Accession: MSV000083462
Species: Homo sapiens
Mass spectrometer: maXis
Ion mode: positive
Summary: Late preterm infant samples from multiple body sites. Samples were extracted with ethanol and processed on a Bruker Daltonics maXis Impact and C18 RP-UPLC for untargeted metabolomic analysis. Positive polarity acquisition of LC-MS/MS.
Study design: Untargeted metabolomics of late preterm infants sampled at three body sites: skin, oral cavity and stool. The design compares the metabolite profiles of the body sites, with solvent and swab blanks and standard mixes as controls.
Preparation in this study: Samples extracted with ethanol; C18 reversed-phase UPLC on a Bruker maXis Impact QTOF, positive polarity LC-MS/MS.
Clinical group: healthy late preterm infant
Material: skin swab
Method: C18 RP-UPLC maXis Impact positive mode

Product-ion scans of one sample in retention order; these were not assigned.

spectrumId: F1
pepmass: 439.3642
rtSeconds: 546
m_z: [83.0866, 95.0874, 109.1030, 111.1186, 121.1046, 123.1184, 133.1045, 137.0959, 137.1334, 147.1178, 149.0979, 149.1347, 161.1331, 163.1157, 163.1533, 173.1350, 175.1514, 189.1682, 191.1467, 205.1621, 233.1578, 233.1957, 287.2430, 301.2262, 405.3617, 421.3520, 439.3648]
height: [3, 4, 8, 3, 3, 5, 7, 4, 3, 8, 8, 4, 7, 6, 5, 7, 3, 5, 6, 4, 5, 5, 5, 4, 4, 6, 100]

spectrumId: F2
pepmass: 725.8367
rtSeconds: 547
m_z: [115.0772, 117.0939, 186.1244, 203.0968, 233.1759, 261.1415, 389.2580, 438.2865, 467.3074, 467.8226, 505.3210, 505.3588, 525.3506, 563.3875, 583.3887, 621.3354, 723.4075, 723.6105, 725.8401]
height: [7, 12, 7, 5, 6, 6, 8, 6, 6, 5, 5, 5, 7, 5, 5, 6, 25, 33, 100]

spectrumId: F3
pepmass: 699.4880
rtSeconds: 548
m_z: [87.0446, 99.0836, 105.0716, 115.0782, 117.0922, 131.0880, 175.1385, 355.3052, 367.3055, 384.3335, 385.3346, 386.3448, 401.3637, 402.3620, 665.6115, 666.6108, 667.6090, 697.4614, 697.9709, 699.4852]
height: [4, 6, 3, 5, 7, 3, 10, 5, 3, 79, 16, 4, 36, 8, 35, 8, 4, 11, 8, 100]

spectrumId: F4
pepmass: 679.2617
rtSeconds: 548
m_z: [175.1336, 337.1106, 338.1158, 364.3635, 365.1428, 366.1451, 367.1494, 381.3924, 382.3895, 645.6398, 646.6436, 677.4571]
height: [3, 43, 11, 5, 100, 19, 5, 18, 5, 17, 5, 4]

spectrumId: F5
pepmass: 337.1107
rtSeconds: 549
m_z: [256.2764, 298.3214, 335.1921, 337.1109]
height: [5, 14, 8, 100]

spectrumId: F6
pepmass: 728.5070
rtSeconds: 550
m_z: [117.0946, 175.1393, 186.1287, 215.1474, 233.1785, 389.2661, 447.3054, 503.3308, 505.3473, 506.3408, 563.3831, 621.4274, 679.4710, 724.9810, 725.3628, 725.5063, 725.8418, 725.9919, 726.1730, 726.5028, 726.8440, 728.5089]
height: [2, 2, 1, 1, 2, 2, 2, 1, 1, 1, 1, 2, 1, 8, 1, 23, 27, 2, 16, 9, 3, 100]

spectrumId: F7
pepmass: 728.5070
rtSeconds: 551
m_z: [115.0798, 117.0911, 157.1057, 175.1346, 186.1261, 215.1481, 313.2022, 337.1071, 371.2446, 389.2587, 447.3001, 448.3109, 505.3412, 506.3470, 563.3832, 564.3951, 621.4344, 622.4254, 679.4739, 724.4839, 724.9863, 725.4153, 725.5048, 725.8427, 726.1741, 726.5079, 726.8480, 728.5075]
height: [1, 2, 1, 2, 1, 1, 1, 1, 1, 1, 2, 1, 1, 1, 2, 1, 1, 1, 2, 1, 1, 1, 14, 13, 10, 5, 2, 100]

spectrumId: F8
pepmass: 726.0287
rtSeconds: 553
m_z: [115.0764, 117.0923, 157.1066, 157.1235, 175.1331, 186.1273, 215.1531, 233.1762, 291.2241, 313.2051, 331.2134, 337.1102, 389.2568, 429.2840, 447.2927, 448.3076, 505.3447, 506.3451, 525.3669, 563.3826, 564.3982, 621.4267, 667.3435, 679.4696, 723.4059, 723.6125, 724.4028, 724.4771]
height: [17, 39, 10, 13, 28, 30, 22, 23, 11, 25, 22, 28, 24, 10, 29, 12, 38, 12, 11, 46, 12, 19, 13, 29, 57, 18, 31, 100]

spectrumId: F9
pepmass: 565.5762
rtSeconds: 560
m_z: [281.2993, 282.2862, 283.2882, 299.3116, 300.3156, 307.1924, 309.3292, 310.3159, 311.3180, 327.3399, 563.4099, 565.5782]
height: [17, 97, 20, 27, 7, 5, 18, 100, 29, 36, 6, 13]

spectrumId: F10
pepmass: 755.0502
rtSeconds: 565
m_z: [117.0922, 157.1055, 175.1355, 186.1281, 206.1425, 215.1470, 233.1799, 273.1904, 291.2216, 313.2112, 331.2191, 389.2540, 445.2350, 447.3008, 503.3401, 505.3426, 506.3402, 563.3841, 619.4084, 621.4227, 622.4290, 677.4668, 679.4676, 680.4838, 737.5172, 738.5190, 751.5092, 753.4909]
height: [47, 20, 35, 29, 18, 18, 24, 18, 15, 35, 44, 80, 18, 91, 19, 100, 42, 76, 17, 41, 24, 18, 40, 23, 40, 19, 25, 27]

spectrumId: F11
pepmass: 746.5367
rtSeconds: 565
m_z: [99.0831, 115.0772, 117.0927, 157.1059, 157.1236, 175.1375, 186.1277, 233.1780, 313.2042, 331.2144, 371.2468, 387.2386, 389.2584, 390.2589, 445.2866, 447.2993, 448.3019, 503.3264, 505.3417, 506.3445, 563.3839, 564.3858, 621.4276, 622.4306, 679.4682, 737.5120, 738.5125, 744.8503]
height: [19, 36, 79, 25, 31, 45, 41, 29, 21, 36, 21, 20, 90, 16, 16, 86, 31, 19, 100, 25, 64, 19, 66, 21, 44, 41, 16, 30]

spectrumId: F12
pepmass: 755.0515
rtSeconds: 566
m_z: [115.0767, 117.0933, 157.1024, 157.1227, 175.1353, 186.1278, 233.1780, 313.2021, 331.2132, 337.1133, 389.2528, 445.2482, 447.2937, 505.3422, 506.3514, 507.3486, 563.3926, 564.3864, 619.4087, 621.4243, 622.3981, 677.4637, 679.4684, 680.4734, 737.5109, 738.5222, 752.4863, 753.5062]
height: [16, 60, 25, 23, 63, 21, 25, 25, 26, 19, 60, 21, 100, 49, 19, 19, 63, 18, 19, 60, 21, 17, 49, 30, 31, 26, 15, 26]

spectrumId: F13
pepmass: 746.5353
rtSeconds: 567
m_z: [99.0834, 115.0777, 117.0930, 157.1072, 157.1207, 175.1359, 186.1285, 233.1788, 313.2027, 331.2145, 371.2462, 387.2423, 389.2563, 445.2840, 447.2997, 503.3269, 505.3406, 506.3409, 563.3831, 564.3890, 621.4283, 622.4279, 677.4567, 679.4679, 737.5100, 738.5111, 744.5166, 744.8505]
height: [14, 58, 75, 17, 18, 45, 24, 24, 18, 32, 18, 27, 80, 31, 100, 21, 66, 17, 50, 22, 49, 19, 16, 46, 29, 14, 14, 56]

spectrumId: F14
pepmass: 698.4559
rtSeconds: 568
m_z: [87.0437, 337.1088, 384.3336, 401.3650, 665.6184, 675.4573, 695.5481, 698.4631]
height: [4, 6, 8, 7, 8, 6, 6, 100]

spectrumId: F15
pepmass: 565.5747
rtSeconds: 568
m_z: [281.2997, 282.2834, 283.2922, 299.3111, 300.3133, 309.3333, 310.3164, 311.3156, 327.3416, 328.3429, 563.3774, 563.4217, 565.5756]
height: [24, 84, 19, 25, 7, 16, 100, 17, 38, 7, 7, 6, 13]

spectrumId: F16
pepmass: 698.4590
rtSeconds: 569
m_z: [101.0623, 117.0934, 233.1810, 337.1112, 384.3306, 675.4536, 695.4996, 698.4589]
height: [5, 5, 5, 4, 5, 7, 4, 100]

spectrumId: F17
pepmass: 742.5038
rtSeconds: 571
m_z: [115.0785, 117.0945, 157.1151, 175.1360, 186.1280, 233.1795, 311.1878, 313.2035, 329.1964, 331.2161, 387.2377, 389.2583, 445.2827, 447.2945, 503.3237, 505.3364, 506.3451, 561.3726, 562.3776, 563.3840, 564.3904, 621.4269, 622.4269, 677.4665, 679.4672, 719.5012, 737.5084, 742.5050]
height: [11, 9, 3, 7, 4, 3, 5, 4, 4, 3, 4, 11, 6, 9, 3, 11, 3, 3, 3, 9, 4, 11, 3, 3, 8, 5, 6, 100]

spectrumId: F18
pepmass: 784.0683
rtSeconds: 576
m_z: [99.0828, 101.0986, 108.0879, 115.0730, 117.0909, 157.1207, 175.1358, 186.1267, 215.1497, 233.1769, 273.1880, 337.1067, 389.2562, 390.2567, 445.2772, 447.2990, 505.3443, 561.3765, 563.3829, 564.3878, 621.4242, 622.4280, 679.4651, 680.4707, 725.5011, 725.8318, 726.1819, 737.5164]
height: [21, 25, 30, 22, 68, 31, 79, 50, 25, 26, 22, 25, 80, 24, 23, 66, 77, 26, 100, 23, 75, 20, 73, 26, 36, 51, 19, 48]

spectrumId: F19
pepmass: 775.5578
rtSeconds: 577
m_z: [99.0821, 115.0768, 117.0933, 157.1073, 157.1228, 175.1362, 186.1271, 233.1783, 313.2015, 331.2166, 387.2401, 389.2574, 390.2601, 445.2830, 447.2985, 448.3008, 505.3411, 506.3430, 561.3686, 563.3864, 564.3942, 619.4061, 621.4272, 622.4349, 679.4673, 680.4724, 737.5109, 738.5139]
height: [18, 28, 90, 23, 28, 63, 32, 26, 20, 28, 18, 86, 17, 26, 100, 23, 72, 22, 16, 67, 19, 21, 53, 20, 53, 21, 43, 19]

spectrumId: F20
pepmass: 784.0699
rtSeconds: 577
m_z: [99.0811, 115.0760, 117.0932, 157.1228, 175.1352, 186.1230, 215.1444, 233.1803, 313.2027, 331.2106, 337.1100, 389.2580, 445.2494, 447.3026, 448.3027, 505.3411, 506.3353, 563.3824, 619.3905, 621.4246, 622.4197, 679.4560, 680.4734, 725.5029, 725.8355, 726.1767, 726.5060, 737.5142]
height: [22, 26, 100, 41, 90, 57, 27, 40, 32, 24, 29, 56, 19, 92, 36, 43, 27, 81, 19, 69, 32, 60, 33, 40, 36, 37, 22, 53]

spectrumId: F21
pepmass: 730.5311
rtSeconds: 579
m_z: [87.0463, 97.0676, 99.0827, 108.0862, 115.0757, 117.0941, 137.1079, 157.1262, 166.1291, 175.1330, 195.1522, 233.1791, 244.1703, 291.2201, 389.2550, 447.2964, 505.3420, 563.3867, 621.4323, 679.4661, 704.4830, 704.9686, 726.8347, 727.4143, 727.4803, 727.9813, 728.4866, 728.9846]
height: [9, 5, 8, 18, 15, 30, 13, 13, 17, 14, 10, 11, 5, 6, 7, 13, 8, 15, 6, 7, 6, 7, 8, 5, 89, 100, 29, 11]

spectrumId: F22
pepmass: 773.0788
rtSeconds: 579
m_z: [115.0776, 117.0927, 157.1056, 157.1216, 175.1366, 186.1271, 233.1788, 291.2213, 313.2039, 331.2142, 387.2423, 389.2540, 390.2589, 445.2820, 447.2990, 448.3028, 503.3275, 505.3414, 506.3434, 561.3679, 563.3835, 619.4129, 621.4277, 622.4299, 679.4658, 737.5124, 738.5095, 771.5250]
height: [55, 69, 37, 26, 58, 30, 41, 20, 27, 28, 31, 68, 18, 39, 100, 23, 41, 86, 22, 30, 87, 26, 82, 29, 55, 43, 19, 77]

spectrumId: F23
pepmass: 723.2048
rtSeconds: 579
m_z: [79.0640, 87.0470, 99.0822, 108.0869, 115.0783, 117.0935, 157.1268, 175.1365, 233.1772, 337.1066, 438.2988, 496.3430, 720.5463, 721.4901]
height: [13, 23, 14, 35, 16, 100, 31, 58, 27, 12, 13, 14, 12, 25]

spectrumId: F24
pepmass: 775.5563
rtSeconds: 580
m_z: [115.0776, 117.0924, 157.1040, 157.1248, 175.1358, 186.1273, 233.1800, 313.2044, 331.2124, 387.2403, 389.2592, 390.2617, 445.2841, 447.2975, 448.3022, 503.3267, 505.3379, 561.3640, 563.3825, 564.3876, 619.4092, 621.4284, 622.4346, 679.4635, 680.4745, 737.5086, 772.0247, 772.5267]
height: [48, 69, 24, 25, 59, 21, 41, 19, 25, 27, 84, 19, 41, 100, 23, 34, 84, 18, 77, 23, 19, 63, 24, 51, 19, 52, 98, 56]

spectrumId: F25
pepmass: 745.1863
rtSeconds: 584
m_z: [99.0813, 115.0758, 117.0927, 157.1225, 175.1334, 215.1517, 232.1115, 233.1774, 337.1153, 351.2328, 351.7268, 380.2503, 389.2592, 438.2950, 438.8000, 467.3186, 467.8107, 468.3140, 496.3369, 496.8372, 505.3354, 525.3627, 525.8570, 563.3799, 737.5067, 745.1840]
height: [1, 2, 4, 2, 3, 2, 1, 2, 2, 2, 1, 2, 2, 3, 1, 1, 2, 1, 3, 1, 3, 2, 2, 2, 3, 100]

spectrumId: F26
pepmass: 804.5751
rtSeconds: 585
m_z: [99.0821, 115.0769, 117.0922, 157.1073, 157.1228, 175.1362, 186.1266, 215.1476, 233.1769, 331.2139, 389.2556, 445.2834, 447.2963, 505.3420, 563.3853, 564.3882, 621.4276, 622.4267, 679.4653, 680.4697, 737.5106, 738.5098, 744.8472, 745.1877, 745.5148, 745.8604, 795.5491, 802.8893]
height: [22, 24, 68, 23, 28, 75, 36, 23, 42, 36, 100, 21, 93, 79, 78, 24, 74, 25, 72, 34, 52, 24, 23, 49, 37, 26, 23, 28]

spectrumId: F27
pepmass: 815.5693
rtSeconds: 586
m_z: [115.0792, 117.0938, 157.1083, 175.1328, 186.1269, 215.1459, 233.1819, 244.1744, 313.2012, 337.1089, 371.2438, 380.2500, 389.2607, 438.2919, 447.2989, 505.3401, 506.3441, 563.3819, 583.4035, 619.4084, 621.4286, 622.4318, 679.4649, 680.4755, 737.5129, 795.5422, 812.5630, 815.5685]
height: [1, 2, 1, 1, 1, 1, 1, 1, 1, 1, 1, 1, 1, 1, 2, 1, 1, 2, 1, 1, 1, 1, 1, 1, 1, 1, 1, 100]

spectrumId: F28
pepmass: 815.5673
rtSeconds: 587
m_z: [117.0918, 157.1060, 175.1374, 186.1290, 215.1482, 233.1727, 244.1695, 313.2059, 337.1096, 338.1118, 389.2551, 447.2971, 448.2993, 505.3391, 563.3842, 564.3873, 621.4218, 622.4227, 679.4686, 680.4732, 737.5095, 795.5580, 815.5691]
height: [1, 1, 1, 1, 1, 1, 1, 1, 1, 1, 2, 2, 1, 1, 2, 1, 2, 1, 1, 1, 1, 1, 100]

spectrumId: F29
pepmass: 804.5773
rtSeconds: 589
m_z: [115.0771, 117.0931, 157.1064, 157.1251, 175.1352, 186.1272, 233.1786, 313.2032, 331.2147, 387.2404, 389.2566, 447.2969, 503.3266, 505.3409, 561.3665, 563.3815, 564.3832, 621.4256, 622.4250, 677.4492, 679.4689, 680.4676, 737.5121, 738.5123, 744.8505, 745.1832, 745.5165, 795.5503]
height: [44, 73, 35, 33, 61, 42, 38, 27, 31, 23, 82, 100, 22, 91, 25, 70, 23, 75, 24, 23, 66, 23, 56, 24, 25, 37, 22, 37]

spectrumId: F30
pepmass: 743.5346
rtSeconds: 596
m_z: [155.0831, 157.1043, 174.0726, 175.1344, 204.0956, 262.2525, 313.2104, 331.2094, 337.1064, 371.2458, 389.2567, 409.2727, 438.2903, 438.7907, 447.2999, 467.3063, 467.8176, 496.3353, 496.8344, 525.8735, 544.5186, 554.3774, 554.8795, 562.5039, 563.3855, 621.4268, 737.5025, 738.5196]
height: [34, 32, 32, 45, 36, 100, 32, 30, 39, 27, 55, 65, 32, 45, 50, 66, 38, 27, 47, 35, 43, 56, 30, 26, 32, 60, 65, 26]

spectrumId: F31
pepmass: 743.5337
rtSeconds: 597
m_z: [115.0771, 117.0933, 175.1337, 262.2577, 273.1984, 351.2300, 365.1467, 380.2548, 389.2561, 390.2522, 409.2724, 409.7788, 438.2929, 438.7940, 467.3148, 467.8202, 496.3305, 496.8396, 505.3342, 525.3551, 525.8589, 544.5186, 554.8784, 562.5361, 583.3950, 612.4152, 679.4603, 737.5127]
height: [39, 35, 73, 100, 37, 60, 35, 47, 43, 30, 74, 36, 98, 54, 57, 29, 52, 46, 29, 62, 39, 31, 30, 38, 36, 44, 38, 50]

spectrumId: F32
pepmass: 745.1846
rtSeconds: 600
m_z: [117.0916, 157.1217, 174.0752, 175.1339, 233.1763, 262.2573, 351.2274, 380.2502, 389.2517, 409.2698, 409.7732, 438.2975, 447.2920, 467.3149, 467.8201, 496.3368, 496.8361, 505.3472, 524.3468, 525.3506, 525.8636, 544.5095, 562.5374, 612.4208, 621.4209, 679.4613, 737.5046, 745.1843]
height: [2, 1, 2, 2, 1, 6, 2, 1, 2, 2, 1, 2, 2, 3, 1, 2, 2, 2, 1, 2, 2, 2, 2, 2, 2, 2, 2, 100]

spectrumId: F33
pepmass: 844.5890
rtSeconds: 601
m_z: [99.0822, 117.0905, 157.1081, 175.1350, 186.1269, 215.1463, 233.1774, 264.1860, 313.2060, 331.2136, 337.1118, 389.2585, 447.2929, 448.3004, 505.3393, 506.3486, 561.3702, 563.3820, 619.4111, 621.4253, 622.4271, 679.4606, 680.4490, 737.5061, 793.5303, 795.5467, 842.1216, 844.5894]
height: [1, 1, 1, 1, 1, 1, 1, 1, 1, 1, 1, 2, 1, 1, 1, 1, 1, 2, 1, 2, 1, 1, 1, 2, 1, 1, 1, 100]

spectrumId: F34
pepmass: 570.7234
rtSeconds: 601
m_z: [117.0950, 155.0814, 174.0735, 175.0698, 203.0958, 209.0353, 232.1162, 233.1154, 249.0683, 251.0650, 261.1342, 307.1019, 365.1510, 423.1896, 563.3866, 568.5050, 570.7234]
height: [2, 2, 5, 2, 4, 3, 4, 3, 7, 2, 3, 2, 2, 2, 3, 2, 100]

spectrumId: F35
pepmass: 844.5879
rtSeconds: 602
m_z: [115.0775, 117.0925, 157.1218, 175.1357, 186.1281, 215.1446, 233.1755, 273.1862, 313.2040, 337.1050, 389.2560, 445.2845, 447.3000, 448.2977, 503.3195, 505.3362, 563.3797, 564.3892, 621.4280, 622.4327, 679.4706, 680.4595, 737.5087, 738.5249, 795.5527, 843.0729, 844.5875]
height: [1, 2, 1, 1, 1, 1, 1, 1, 1, 1, 2, 1, 2, 1, 1, 2, 1, 1, 2, 1, 2, 1, 2, 1, 1, 1, 100]

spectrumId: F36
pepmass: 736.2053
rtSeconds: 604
m_z: [117.0922, 157.1065, 175.1341, 186.1255, 233.1767, 313.2009, 351.2307, 380.2516, 380.7504, 389.2564, 409.2737, 409.7708, 438.2941, 438.7920, 439.2981, 447.2964, 467.3168, 467.8146, 496.3340, 496.8387, 505.3384, 525.3585, 525.8605, 554.3790, 563.3796, 583.3945, 621.4233, 679.4678]
height: [33, 21, 21, 26, 22, 26, 41, 63, 39, 34, 68, 22, 100, 37, 22, 43, 92, 37, 64, 47, 30, 57, 21, 41, 26, 23, 24, 22]

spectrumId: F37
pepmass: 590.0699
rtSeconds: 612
m_z: [154.0562, 155.0798, 174.0760, 175.0715, 175.1369, 203.0944, 232.1155, 233.1166, 261.1345, 290.1445, 307.1109, 365.1568, 438.7935, 447.3014, 467.3164, 505.3394, 539.2857, 563.3676, 590.0692]
height: [1, 3, 2, 3, 1, 4, 2, 3, 2, 1, 1, 2, 1, 1, 2, 2, 1, 2, 100]

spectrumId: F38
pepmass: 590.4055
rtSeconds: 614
m_z: [115.0718, 155.0844, 157.1222, 169.0830, 174.0740, 175.0757, 175.1352, 203.0940, 204.0973, 232.1161, 233.1165, 247.0515, 249.0627, 262.1385, 307.0989, 365.1490, 389.2594, 447.2984, 467.8167, 483.2245, 505.3297, 539.2739, 563.3746, 590.4039]
height: [1, 2, 1, 1, 3, 1, 2, 3, 1, 3, 2, 2, 1, 2, 2, 1, 3, 2, 1, 1, 2, 1, 1, 100]

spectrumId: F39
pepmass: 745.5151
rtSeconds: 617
m_z: [108.0875, 115.0777, 117.0930, 137.1095, 157.1242, 166.1297, 175.1346, 215.1470, 380.2547, 409.2646, 438.2903, 447.2998, 467.3115, 496.3321, 496.8299, 621.4183, 679.4651, 737.5048, 745.5182]
height: [6, 3, 12, 3, 4, 6, 11, 3, 4, 4, 7, 8, 5, 3, 4, 5, 3, 4, 100]

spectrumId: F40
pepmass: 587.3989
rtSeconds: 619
m_z: [117.0909, 154.0600, 155.0804, 157.1271, 174.0737, 203.0970, 261.1389, 328.1856, 558.0156]
height: [35, 27, 62, 29, 47, 39, 30, 31, 100]

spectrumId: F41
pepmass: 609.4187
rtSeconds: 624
m_z: [115.0754, 155.0783, 174.0744, 175.0704, 175.1361, 203.0937, 232.1156, 233.1132, 249.0654, 261.1382, 290.1588, 307.1071, 365.1422, 371.2436, 389.2534, 409.2718, 423.1946, 447.3006, 467.3119, 505.3428, 526.3479, 539.2764, 563.3763, 609.4172]
height: [2, 2, 2, 2, 1, 2, 2, 1, 2, 1, 1, 1, 1, 1, 2, 2, 1, 2, 1, 4, 1, 1, 1, 100]

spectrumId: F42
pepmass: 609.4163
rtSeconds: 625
m_z: [115.0774, 117.0932, 137.1073, 155.0796, 174.0737, 184.0766, 203.0956, 204.0940, 232.1178, 233.1172, 233.1809, 249.0651, 261.1370, 262.1372, 313.1934, 351.2269, 380.2543, 389.2510, 438.2881, 447.2959, 467.3068, 481.2370, 505.3449, 539.2794, 563.3849, 564.3837, 604.5076, 609.4177]
height: [1, 1, 1, 1, 3, 1, 3, 1, 2, 1, 1, 2, 2, 1, 1, 1, 1, 1, 1, 3, 1, 1, 2, 1, 2, 1, 1, 100]

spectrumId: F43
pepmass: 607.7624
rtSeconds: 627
m_z: [117.0935, 155.0823, 157.1083, 174.0740, 175.0684, 203.0968, 204.0937, 232.1137, 233.1818, 249.0634, 261.1348, 290.1608, 307.1147, 328.1860, 365.1526, 380.2463, 389.2516, 409.2668, 438.2916, 447.2899, 481.2300, 483.2072, 505.3364, 525.8599, 597.3065, 605.4247]
height: [32, 28, 23, 92, 26, 63, 23, 100, 17, 17, 41, 19, 17, 17, 17, 18, 30, 35, 25, 47, 18, 24, 31, 20, 20, 20]

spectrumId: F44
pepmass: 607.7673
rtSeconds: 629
m_z: [99.0809, 117.0929, 155.0824, 174.0507, 174.0725, 175.1343, 183.0795, 203.0954, 204.0929, 232.1164, 233.1169, 249.0642, 251.0570, 261.1390, 290.1584, 365.1491, 380.2456, 380.7535, 389.2549, 409.2675, 438.2954, 447.3031, 467.3270, 481.2354, 505.3325, 539.2781, 563.3860, 605.4347]
height: [47, 68, 36, 37, 92, 63, 42, 94, 54, 88, 60, 100, 33, 69, 35, 43, 33, 34, 69, 65, 47, 77, 60, 44, 51, 37, 59, 45]

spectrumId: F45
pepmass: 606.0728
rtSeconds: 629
m_z: [117.0920, 155.0802, 174.0707, 175.1337, 203.0954, 232.1159, 233.1772, 261.1382, 313.2005, 331.2126, 371.2441, 380.2463, 380.7481, 389.2562, 390.2610, 409.2728, 409.7738, 429.2863, 438.2905, 438.7938, 439.2991, 447.2941, 467.8176, 468.3129, 496.8349, 505.3367, 539.2698, 603.4092]
height: [65, 86, 46, 49, 48, 74, 32, 32, 48, 36, 54, 65, 32, 98, 45, 59, 71, 35, 72, 93, 45, 100, 77, 52, 63, 52, 34, 35]

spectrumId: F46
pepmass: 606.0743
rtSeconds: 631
m_z: [115.0745, 117.0919, 157.1245, 174.0753, 175.1364, 203.0969, 204.0974, 232.1193, 261.1345, 313.1971, 314.2068, 380.2463, 380.7561, 381.2511, 389.2619, 409.2696, 409.7790, 438.2948, 438.8006, 447.2924, 467.3048, 467.8132, 496.3340, 496.8324, 505.3347, 506.3489, 563.3865, 603.4052]
height: [29, 100, 44, 68, 58, 42, 66, 54, 36, 37, 31, 69, 49, 34, 49, 29, 73, 67, 40, 94, 56, 43, 45, 40, 61, 35, 33, 29]

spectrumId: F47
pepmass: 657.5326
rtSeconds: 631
m_z: [657.3673, 657.4211, 657.5328]
height: [4, 4, 100]

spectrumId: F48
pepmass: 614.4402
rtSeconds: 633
m_z: [87.0450, 99.0805, 108.0880, 115.0759, 117.0894, 137.1076, 157.1237, 166.1286, 174.0738, 175.1279, 233.1771, 247.0503, 307.1075, 313.1919, 331.2136, 387.2404, 389.2526, 390.2556, 423.1966, 445.2809, 447.3001, 505.3395, 539.2705, 561.3690, 563.3738, 611.0955, 612.3914]
height: [57, 48, 61, 100, 63, 56, 46, 27, 28, 35, 63, 39, 27, 33, 32, 53, 58, 33, 34, 32, 77, 44, 29, 28, 38, 29, 31]

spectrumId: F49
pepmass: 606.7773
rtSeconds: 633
m_z: [87.0430, 99.0810, 108.0891, 115.0776, 117.0916, 175.0715, 175.1340, 203.1002, 232.1221, 233.1139, 233.1750, 289.0994, 496.3337, 505.3428, 563.3841]
height: [26, 36, 28, 31, 100, 22, 41, 33, 29, 23, 29, 22, 22, 22, 29]

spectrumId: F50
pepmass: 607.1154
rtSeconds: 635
m_z: [87.0446, 99.0829, 108.0880, 115.0780, 117.0923, 137.1071, 157.1245, 175.1344, 176.1367, 232.1176, 261.1349, 447.2971]
height: [37, 61, 26, 43, 100, 15, 26, 81, 19, 17, 17, 22]

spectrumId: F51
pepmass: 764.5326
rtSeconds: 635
m_z: [117.0936, 157.1231, 174.0729, 203.0923, 232.1167, 291.1568, 409.2651, 409.7787, 429.2840, 437.2890, 438.2923, 447.2878, 467.3053, 467.8163, 496.3364, 496.8282, 505.3420, 525.3600, 554.3809, 554.8646, 582.3846, 583.3944, 621.4154, 641.9365, 679.4617, 737.5151, 764.5302]
height: [4, 3, 3, 5, 4, 4, 5, 3, 3, 3, 5, 3, 5, 7, 6, 4, 3, 3, 3, 3, 3, 4, 4, 3, 4, 4, 100]
